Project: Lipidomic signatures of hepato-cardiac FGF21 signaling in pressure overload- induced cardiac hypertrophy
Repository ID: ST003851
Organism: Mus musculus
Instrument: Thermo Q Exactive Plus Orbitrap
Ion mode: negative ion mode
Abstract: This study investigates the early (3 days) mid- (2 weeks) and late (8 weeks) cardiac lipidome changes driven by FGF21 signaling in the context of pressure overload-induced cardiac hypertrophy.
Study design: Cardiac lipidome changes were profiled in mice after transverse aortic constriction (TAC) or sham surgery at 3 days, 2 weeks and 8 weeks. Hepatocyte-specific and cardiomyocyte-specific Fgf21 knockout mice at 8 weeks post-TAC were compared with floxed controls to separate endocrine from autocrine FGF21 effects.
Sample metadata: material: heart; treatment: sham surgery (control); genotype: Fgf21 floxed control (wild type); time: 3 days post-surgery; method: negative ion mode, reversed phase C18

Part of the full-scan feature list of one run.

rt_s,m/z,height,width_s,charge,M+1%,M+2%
459,483.0091,7.9e4,41,-,-,-
459,401.0428,7.9e4,38,-,-,-
459,207.0044,7.3e4,37,-,-,-
459,236.9954,7.0e4,23,-,-,-
459,358.9960,6.9e4,32,-,-,-
459,563.0337,6.6e4,33,-,-,-
459,195.0066,6.6e4,37,-,-,-
459,523.0030,6.6e4,15,-,-,-
460,911.5672,1.5e5,10,1,74,-
460,212.9102,1.5e5,16,-,-,-
460,405.0175,1.2e5,43,-,-,-
460,742.5411,1.2e5,11,1,50,-
460,395.0156,7.8e4,35,-,-,-
460,353.0050,7.5e4,37,-,-,-
460,517.0313,6.8e4,55,-,-,-
460,523.0405,6.2e4,12,-,-,-
461,731.4887,9.3e4,11,-,-,-
461,443.0164,6.3e4,19,-,-,-
461,840.5771,2.5e5,8,1,43,-
461,230.9881,7.1e4,8,-,-,-
461,336.9936,6.9e4,20,-,-,-
462,262.9951,9.3e4,52,-,-,-
462,264.9911,7.7e4,38,-,-,-
462,619.0220,7.4e4,17,-,-,-
462,255.0262,7.1e4,28,-,-,-
462,607.0415,6.4e4,8,-,-,-
462,507.0287,6.4e4,10,-,-,-
463,200.1185,1.1e5,36,-,-,-
463,307.0025,6.6e4,10,-,-,-
463,286.9963,7.5e4,28,-,-,-
463,493.0498,7.0e4,36,-,-,-
464,863.4374,9.9e4,9,-,-,-
464,413.0062,9.2e4,30,-,-,-
464,449.0072,7.4e4,11,-,-,-
464,230.9883,6.9e4,22,-,-,-
464,581.0249,6.4e4,10,-,-,-
464,631.0228,6.3e4,7,-,-,-
464,473.0054,6.3e4,4,-,-,-
465,245.0042,9.1e4,14,-,-,-
465,782.5355,6.6e4,11,-,-,-
